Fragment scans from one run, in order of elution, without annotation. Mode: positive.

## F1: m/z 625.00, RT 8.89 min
strong (>30%): 327.1570 511.2520 283.2632 437.2148
medium (5-30%): 128.0619 328.1602 333.1469 165.0702 512.2546 199.1124 115.0545 155.0856 143.0850 387.2714 129.0688 127.0542 402.3580 181.1012

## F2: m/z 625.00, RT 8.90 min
strong (>30%): 327.1567 283.2637 511.2513 437.2152
medium (5-30%): 128.0621 328.1609 199.1119 402.3578 512.2548 165.0705 155.0856 284.2661 431.2970 333.1469 115.0543 129.0694 143.0854 181.1012

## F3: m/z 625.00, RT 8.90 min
strong (>30%): 283.2637 327.1572 511.2517 437.2158
medium (5-30%): 431.2977 402.3583 128.0621 512.2556 284.2661 199.1126 165.0705 155.0859 328.1609 367.1528 115.0544 129.0696 143.0854 181.1014

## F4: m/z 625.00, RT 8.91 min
strong (>30%): 283.2635 511.2519 327.1567 431.2976
medium (5-30%): 437.2158 402.3582 512.2554 284.2662 128.0621 199.1124 165.0708 367.1533 155.0858 328.1602 432.3003 135.0808 115.0546 279.0941

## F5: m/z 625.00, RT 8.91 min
strong (>30%): 511.2517 431.2977 283.2634 327.1574
medium (5-30%): 512.2553 437.2148 432.3018 402.3581 284.2660 367.1528 135.0805 128.0625 279.0941 201.0475 165.0700 199.1114 439.2317 268.2066

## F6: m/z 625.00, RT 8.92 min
strong (>30%): 431.2981 511.2516 283.2637
medium (5-30%): 327.1573 432.3022 512.2556 437.2152 135.0807 367.1532 268.2061 201.0479 402.3573 439.2311 279.0939 376.1779 128.0626 306.2065 342.3166

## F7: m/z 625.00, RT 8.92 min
strong (>30%): 431.2981 511.2517
medium (5-30%): 432.3014 283.2637 512.2557 376.1761 437.2159 135.0814 327.1577 270.3157 268.2060 439.2343 201.0471 367.1531 420.1781 342.3155 327.0784 279.0939

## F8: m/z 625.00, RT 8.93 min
strong (>30%): 431.2978 511.2518
medium (5-30%): 376.1740 432.3016 512.2551 437.2158 270.3157 327.0789 135.0809 439.2334 201.0468 420.1792 283.2634 268.2062 279.0937 469.3303 380.1866 597.2900

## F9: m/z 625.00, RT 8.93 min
strong (>30%): 431.2979 511.2517 376.1736
medium (5-30%): 469.3313 432.3011 551.3335 512.2550 437.2151 270.3166 327.0787 597.2903 279.0937 439.2343 268.2068 201.0469 128.0623 377.1776 342.3157

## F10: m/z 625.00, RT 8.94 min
strong (>30%): 511.2519 376.1736 431.2977 469.3311 551.3340
medium (5-30%): 470.3343 437.2162 512.2548 597.2899 377.1772 432.3019 439.2320 552.3389 284.2385 270.3160 201.0469 327.0781 279.0943

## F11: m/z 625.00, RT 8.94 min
strong (>30%): 469.3315 376.1735 511.2522 551.3342 431.2978 470.3352
medium (5-30%): 439.2313 597.2890 437.2151 552.3369 512.2562 284.2378 451.3201 201.0469 377.1761 279.0944 128.0624 282.2221

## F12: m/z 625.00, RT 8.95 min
strong (>30%): 469.3315 551.3342 511.2516 376.1734 439.2310
medium (5-30%): 470.3349 431.2967 552.3381 597.2892 437.2161 284.2376 451.3198 475.3240 512.2560 201.0470 377.1775 279.0942 282.2219

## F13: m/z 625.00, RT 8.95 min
strong (>30%): 469.3309 439.2304 551.3335 511.2519 376.1730
medium (5-30%): 475.3237 470.3351 597.2891 552.3374 284.2374 437.2149 431.2966 451.3189 440.2346 201.0471 512.2557 279.0936 339.1924

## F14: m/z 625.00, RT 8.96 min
strong (>30%): 439.2303 469.3308 551.3339 475.3236 511.2512
medium (5-30%): 440.2348 597.2885 376.1731 284.2368 470.3345 437.2159 552.3382 339.1927 451.3180 201.0469 431.2964 476.3275 512.2567

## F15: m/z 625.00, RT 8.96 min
strong (>30%): 439.2304 475.3239
medium (5-30%): 469.3313 511.2522 440.2344 332.3319 551.3333 597.2888 91.0544 284.2377 476.3277 240.2689 437.2151 339.1929 327.1571 470.3344 201.0472 376.1742

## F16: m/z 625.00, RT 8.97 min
strong (>30%): 439.2307 332.3317 475.3247
medium (5-30%): 240.2693 440.2343 91.0545 333.3351 511.2524 597.2897 327.1572 476.3279 469.3313 551.3360 284.2385 233.1543 437.2159 284.3316 339.1935

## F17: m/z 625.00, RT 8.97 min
strong (>30%): 332.3317 439.2304 240.2690 91.0544 475.3241 284.3317
medium (5-30%): 333.3350 440.2342 327.1571 597.2892 511.2519 241.2722 476.3278 285.3347 233.1543 455.2393
weak (<5%): 128.0619 437.2155

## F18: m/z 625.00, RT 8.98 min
strong (>30%): 332.3317 284.3317 439.2304 240.2689 91.0544
medium (5-30%): 333.3350 475.3241 285.3351 440.2346 327.1573 241.2722 597.2883
weak (<5%): 476.3268 128.0619 511.2521 343.2238 455.2403 233.1549

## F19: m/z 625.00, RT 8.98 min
strong (>30%): 284.3322 332.3323 240.2692 439.2307
medium (5-30%): 91.0545 285.3355 333.3355 475.3246 327.1572 440.2344 241.2726
weak (<5%): 343.2252 128.0622 597.2897

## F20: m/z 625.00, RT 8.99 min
strong (>30%): 284.3318 332.3320
medium (5-30%): 240.2691 439.2304 91.0545 285.3351 333.3351 327.1573 343.2246 475.3236 440.2342
weak (<5%): 241.2723 128.0620

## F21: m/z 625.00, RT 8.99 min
strong (>30%): 284.3320 332.3318
medium (5-30%): 285.3351 240.2691 439.2306 91.0546 333.3351 327.1573 343.2244

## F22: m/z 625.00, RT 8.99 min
strong (>30%): 284.3321
medium (5-30%): 285.3352 332.3314 439.2303 240.2689 327.1570 91.0544
weak (<5%): 343.2248 333.3349

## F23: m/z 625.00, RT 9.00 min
strong (>30%): 284.3320
medium (5-30%): 285.3357 332.3316 439.2306 327.1571
weak (<5%): 343.2246 240.2690 91.0545 128.0623

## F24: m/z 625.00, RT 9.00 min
strong (>30%): 284.3320
medium (5-30%): 285.3351 327.1570 439.2303 332.3316 343.2246 519.3503 128.0620 143.0853 91.0544 157.1010
weak (<5%): 240.2693 213.1276 328.1604 141.0699 440.2345 185.1326

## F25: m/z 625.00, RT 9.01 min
strong (>30%): 284.3320 327.1572
medium (5-30%): 285.3354 439.2313 519.3508 128.0623 143.0857 157.1014 343.2249 213.1279 332.3319 91.0546 328.1606 141.0703 185.1326 420.2001
weak (<5%): 142.0773 115.0547

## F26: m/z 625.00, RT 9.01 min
strong (>30%): 284.3318 327.1573
medium (5-30%): 439.2306 519.3506 285.3353 128.0622 420.2000 157.1014 143.0855 328.1609 213.1278 141.0702 185.1326 91.0545 129.0693 115.0547 98.9845 343.2251

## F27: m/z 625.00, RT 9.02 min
strong (>30%): 284.3317 327.1570 439.2304 420.1995 519.3508 128.0623
medium (5-30%): 143.0856 98.9845 285.3348 157.1011 328.1603 213.1279 141.0701 296.2954 289.1547 115.0548 91.0545 185.1324

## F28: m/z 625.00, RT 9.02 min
strong (>30%): 327.1568 284.3315 439.2304 420.1993 98.9843
medium (5-30%): 128.0620 519.3498 296.2952 289.1545 143.0857 328.1603 157.1012 285.3353 213.1279 141.0698 319.2248 80.9738 129.0687

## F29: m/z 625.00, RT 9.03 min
strong (>30%): 327.1570 284.3316 420.1994 98.9844 439.2303 296.2951 289.1545
medium (5-30%): 128.0621 519.3497 328.1603 143.0854 80.9739 157.1013 319.2246 213.1282 421.2026 285.3351 340.3003

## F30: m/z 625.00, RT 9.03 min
strong (>30%): 327.1571 98.9845 439.2306 420.1995 296.2952 289.1544 284.3313
medium (5-30%): 128.0621 80.9739 519.3502 328.1604 143.0851 421.2041 440.2341 340.3003 319.2243 563.3763 297.2985

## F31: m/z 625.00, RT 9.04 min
strong (>30%): 98.9844 296.2955 327.1572 289.1547 439.2311 420.2000 284.3318
medium (5-30%): 80.9740 563.3765 128.0621 367.1534 297.2986 440.2349 328.1602 319.2249 143.0856 437.2152 519.3497

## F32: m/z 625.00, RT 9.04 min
strong (>30%): 296.2954 98.9845 439.2309 289.1547 327.1576 284.3317 563.3766 420.1997 367.1536
medium (5-30%): 80.9741 297.2990 343.2249 437.2156 440.2349 128.0624 605.3871 117.0911 319.2256

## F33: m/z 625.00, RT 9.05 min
strong (>30%): 296.2956 98.9845 439.2313 563.3768 289.1550 367.1535 284.3318
medium (5-30%): 343.2249 327.1578 420.2004 297.2987 80.9738 605.3875 361.1365 437.2166 564.3808 440.2349 117.0917

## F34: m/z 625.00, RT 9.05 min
strong (>30%): 296.2951 439.2307 563.3758 367.1528 98.9844 343.2247 284.3313
medium (5-30%): 289.1542 605.3872 361.1360 297.2983 564.3790 437.2149 327.1569 80.9741 501.3325 440.2346 420.2005

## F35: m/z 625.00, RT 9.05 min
strong (>30%): 367.1526 296.2950 439.2302 563.3766 343.2248 98.9843 284.3317 605.3875 361.1361
medium (5-30%): 564.3790 437.2149 289.1545 297.2993 440.2346 279.0939 201.0466 117.0909 501.3327

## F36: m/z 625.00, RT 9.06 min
strong (>30%): 367.1527 439.2307 343.2245 296.2951 563.3765 605.3865 361.1357 284.3319 98.9845
medium (5-30%): 437.2154 440.2345 344.2274 564.3786 279.0940 201.0475 289.1551 117.0912 368.1561

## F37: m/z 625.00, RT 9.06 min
strong (>30%): 367.1530 439.2310 343.2248 605.3871 563.3760 361.1364 296.2951
medium (5-30%): 284.3317 440.2344 98.9845 607.4000 437.2158 201.0467 344.2278 606.3901 279.0936 368.1562 117.0911

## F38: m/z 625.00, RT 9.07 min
strong (>30%): 367.1533 439.2303 343.2249 605.3865 361.1361 607.4020
medium (5-30%): 563.3764 284.3321 464.2262 437.2155 296.2949 606.3908 440.2352 523.2514 201.0474 279.0934 98.9845 368.1569

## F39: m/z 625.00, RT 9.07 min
strong (>30%): 367.1527 439.2309 605.3871 464.2257 607.4012 343.2242 361.1357
medium (5-30%): 523.2514 284.3315 437.2157 606.3925 157.1012 279.0940 440.2345 128.0622 563.3745 608.4066 201.0472

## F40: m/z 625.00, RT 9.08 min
strong (>30%): 464.2260 367.1528 605.3876 439.2313 607.4014 523.2518
medium (5-30%): 343.2246 157.1012 361.1360 128.0623 465.2297 383.2048 143.0856 606.3906 437.2148 284.3320 608.4061 213.1274

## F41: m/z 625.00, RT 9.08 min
strong (>30%): 464.2257 605.3871 367.1528 439.2315 607.4015 523.2518
medium (5-30%): 157.1012 383.2046 465.2292 128.0624 143.0853 606.3911 361.1358 608.4059 437.2152 327.1563 213.1275 141.0704

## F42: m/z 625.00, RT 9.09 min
strong (>30%): 464.2255 605.3876 439.2308 607.4022 523.2515 367.1527
medium (5-30%): 383.2042 157.1010 465.2294 128.0622 143.0852 606.3914 327.1570 141.0701 213.1276 129.0693 115.0548 437.2149

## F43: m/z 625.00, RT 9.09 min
strong (>30%): 464.2256 605.3876 439.2309 523.2516
medium (5-30%): 383.2044 607.4017 157.1012 465.2291 367.1527 128.0621 143.0854 327.1567 606.3920 141.0700 129.0693 115.0547 437.2155 213.1276

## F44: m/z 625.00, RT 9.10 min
strong (>30%): 464.2256 605.3868 439.2310 523.2516 383.2040 157.1012
medium (5-30%): 128.0620 327.1563 143.0853 465.2292 607.4012 367.1528 606.3914 141.0699 129.0690 115.0545 142.0769 437.2145

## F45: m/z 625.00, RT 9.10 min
strong (>30%): 464.2258 439.2312 605.3869 523.2516 157.1012 128.0620 327.1565 383.2044 143.0854
medium (5-30%): 606.3900 129.0695 141.0699 465.2289 367.1533 199.1118 607.4003 115.0544 142.0774

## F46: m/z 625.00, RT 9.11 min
strong (>30%): 439.2312 605.3877 523.2521 464.2260 327.1563 128.0622 157.1016 143.0853 129.0692 383.2042
medium (5-30%): 606.3907 199.1121 141.0698 227.1071 524.2555 171.1169 115.0544 440.2341

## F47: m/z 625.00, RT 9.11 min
strong (>30%): 605.3875 439.2310 523.2516 327.1573 128.0623 157.1014 464.2263
medium (5-30%): 143.0853 606.3909 129.0693 199.1120 141.0701 554.4208 171.1169 227.1073 440.2346 524.2551 383.2050

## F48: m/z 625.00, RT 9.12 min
strong (>30%): 439.2310 605.3871 523.2513 327.1571 128.0617 606.3903
medium (5-30%): 157.1008 554.4203 143.0851 129.0693 440.2348 199.1118 227.1076 171.1168 524.2552 141.0698 115.0546 464.2256

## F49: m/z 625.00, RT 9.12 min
strong (>30%): 439.2304 605.3870 523.2514 327.1570 554.4210
medium (5-30%): 606.3906 415.2086 128.0619 157.1012 440.2336 129.0695 143.0857 199.1124 227.1071 413.1938 508.2529 524.2548 201.0471

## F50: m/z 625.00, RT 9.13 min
strong (>30%): 439.2310 605.3871 523.2521 415.2095 508.2520 554.4209
medium (5-30%): 606.3904 327.1572 413.1942 440.2342 128.0621 207.0659 201.0468 413.1231 279.0942 129.0692 157.1010 406.2212

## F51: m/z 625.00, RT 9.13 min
strong (>30%): 439.2308 605.3871 508.2521 415.2095 523.2521 554.4211
medium (5-30%): 413.1935 207.0656 606.3920 440.2348 413.1235 509.2557 406.2202 128.0623 327.1577 619.1825 437.2160 416.2137

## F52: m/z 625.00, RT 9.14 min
strong (>30%): 508.2519 439.2305 605.3874 415.2093 523.2518 554.4209
medium (5-30%): 207.0654 413.1939 413.1233 509.2555 440.2349 606.3906 619.1825 149.0235 406.2208 201.0473 416.2139 279.0939

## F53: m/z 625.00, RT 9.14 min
strong (>30%): 508.2519 439.2308 415.2093 605.3871
medium (5-30%): 207.0656 523.2517 509.2560 554.4207 413.1233 413.1936 619.1816 440.2344 149.0237 606.3890 431.2050 416.2127 401.1947 555.4239

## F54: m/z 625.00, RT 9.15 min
strong (>30%): 508.2519 439.2306
medium (5-30%): 207.0657 415.2095 605.3868 523.2517 509.2556 413.1234 554.4205 619.1807 413.1934 149.0236 440.2347 431.2043 401.1938 606.3902 525.2659 524.2520

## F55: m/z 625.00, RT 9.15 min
strong (>30%): 508.2517 439.2307 207.0656 523.2517
medium (5-30%): 413.1228 605.3871 509.2556 415.2092 554.4204 619.1812 149.0233 431.2041 401.1939 440.2348 413.1932 525.2662 342.3164 229.0472

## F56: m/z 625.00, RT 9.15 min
strong (>30%): 508.2517 439.2310 207.0657 523.2515 413.1234
medium (5-30%): 605.3860 554.4203 619.1815 509.2554 149.0233 401.1943 415.2081 525.2667 431.2044 342.3156 440.2344 210.0873 201.0464

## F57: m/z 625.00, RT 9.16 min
strong (>30%): 439.2307 508.2524 207.0657 523.2521 413.1230 605.3871
medium (5-30%): 554.4197 525.2667 619.1808 401.1938 149.0234 342.3159 509.2572 440.2344 210.0865 431.2041 415.2103 126.1279

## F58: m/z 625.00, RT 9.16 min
strong (>30%): 439.2308 508.2523 207.0652 413.1228 525.2672 523.2518
medium (5-30%): 554.4205 342.3163 605.3866 401.1942 619.1819 210.0869 126.1282 149.0237 440.2352 327.1566 445.3131 415.2090

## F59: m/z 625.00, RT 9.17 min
strong (>30%): 439.2314 207.0660 525.2679 413.1234
medium (5-30%): 210.0866 327.1571 342.3181 508.2535 523.2534 605.3878 126.1279 554.4211 415.2106 401.1948 619.1824 149.0240 283.2633 440.2354

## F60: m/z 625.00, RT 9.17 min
strong (>30%): 439.2309 525.2678 552.2785 327.1567 210.0867 207.0655 283.2632
medium (5-30%): 413.1232 415.2091 342.3180 523.2537 201.0470 279.0943 126.1279 605.3884 554.4217 440.2361 401.1941

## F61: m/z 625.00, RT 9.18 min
strong (>30%): 439.2311 552.2784 525.2679 283.2636 327.1574 210.0868 415.2099
medium (5-30%): 207.0660 553.2844 201.0470 342.3172 279.0932 523.2521 440.2357 529.2408 413.1232 413.1941 445.3124

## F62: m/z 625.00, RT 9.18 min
strong (>30%): 552.2786 439.2317 525.2685 210.0867 327.1569 283.2632
medium (5-30%): 553.2819 415.2092 523.2538 201.0469 529.2418 413.1935 279.0940 342.3203 450.2475 207.0663 445.3137 526.2710

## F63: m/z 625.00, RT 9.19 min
strong (>30%): 552.2786 439.2314 525.2680
medium (5-30%): 210.0866 553.2819 283.2633 523.2533 327.1573 529.2427 415.2092 201.0470 450.2471 413.1950 279.0934 526.2711 440.2364 611.3047 489.3384

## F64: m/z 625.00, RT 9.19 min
strong (>30%): 552.2782 439.2308 525.2680
medium (5-30%): 553.2817 523.2520 210.0867 529.2423 283.2636 611.3039 327.1572 450.2469 279.0944 489.3389 201.0468 440.2352 415.2083 413.1943 526.2727

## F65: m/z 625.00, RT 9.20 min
strong (>30%): 552.2783 439.2318 525.2684 523.2516
medium (5-30%): 553.2822 210.0865 529.2423 611.3046 365.1375 440.2356 201.0470 279.0933 450.2481 489.3392 283.2639 413.1958 401.1942 526.2719

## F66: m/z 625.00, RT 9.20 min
strong (>30%): 439.2310 552.2781 525.2670 523.2515 611.3047 210.0865
medium (5-30%): 365.1373 529.2419 440.2349 553.2829 201.0477 401.1940 279.0944 489.3382 236.2010 445.3147 319.2246 413.1946

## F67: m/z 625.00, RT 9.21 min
strong (>30%): 439.2305 525.2678 523.2522 552.2782 611.3045
medium (5-30%): 365.1361 210.0869 529.2409 440.2332 236.2016 401.1941 489.3393 279.0935 201.0467 596.3046 413.1942 445.3124 319.2245

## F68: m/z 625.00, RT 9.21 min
strong (>30%): 439.2303 523.2521 525.2675 611.3049
medium (5-30%): 365.1373 596.3049 210.0869 529.2416 236.2008 440.2337 552.2797 401.1935 201.0468 279.0943 413.1940 612.3047 489.3375 445.3131

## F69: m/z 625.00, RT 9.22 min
strong (>30%): 439.2310 523.2520 525.2684 596.3049 611.3057
medium (5-30%): 365.1364 529.2426 210.0867 413.1945 440.2344 236.2016 401.1938 201.0473 279.0941 597.3084 445.3153 319.2250 612.3033

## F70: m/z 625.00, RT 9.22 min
strong (>30%): 439.2311 523.2523 596.3046 525.2678 611.3044 413.1940 210.0868 529.2422
medium (5-30%): 365.1366 279.0945 440.2353 201.0470 591.4952 556.4372 597.3089 612.3013 319.2244 524.2557

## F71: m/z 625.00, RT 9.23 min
strong (>30%): 523.2517 596.3049 439.2310 525.2676 413.1937 611.3049 210.0863
medium (5-30%): 529.2423 319.2257 591.4950 597.3079 524.2557 556.4368 612.2986 201.0468 279.0945 357.1471 341.2099

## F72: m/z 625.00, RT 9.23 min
strong (>30%): 523.2519 413.1939 596.3047 525.2676 439.2305 611.3051
medium (5-30%): 319.2258 357.1475 210.0870 556.4362 524.2561 279.0945 201.0472 597.3076 529.2413 591.4931 415.2076 612.2992

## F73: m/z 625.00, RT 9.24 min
strong (>30%): 523.2520 413.1939 611.3038 596.3052 525.2663 439.2315 357.1474 319.2259
medium (5-30%): 556.4360 415.2085 524.2560 201.0474 279.0941 210.0871 533.3657 529.2422 414.1971 612.3022

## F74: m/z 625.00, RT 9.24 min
strong (>30%): 523.2523 413.1941 357.1473 415.2089 611.3036 319.2259 439.2308 525.2667
medium (5-30%): 556.4365 596.3055 351.1310 524.2557 201.0470 279.0943 533.3645 414.1986 210.0872 612.3051

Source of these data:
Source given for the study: cover crops
Method: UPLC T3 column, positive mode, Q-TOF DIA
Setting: hydroponic
Material: root exudate
Title: CoverCrop RootExudates LCMS/MS DIA
Tags: cover crops, root exudates
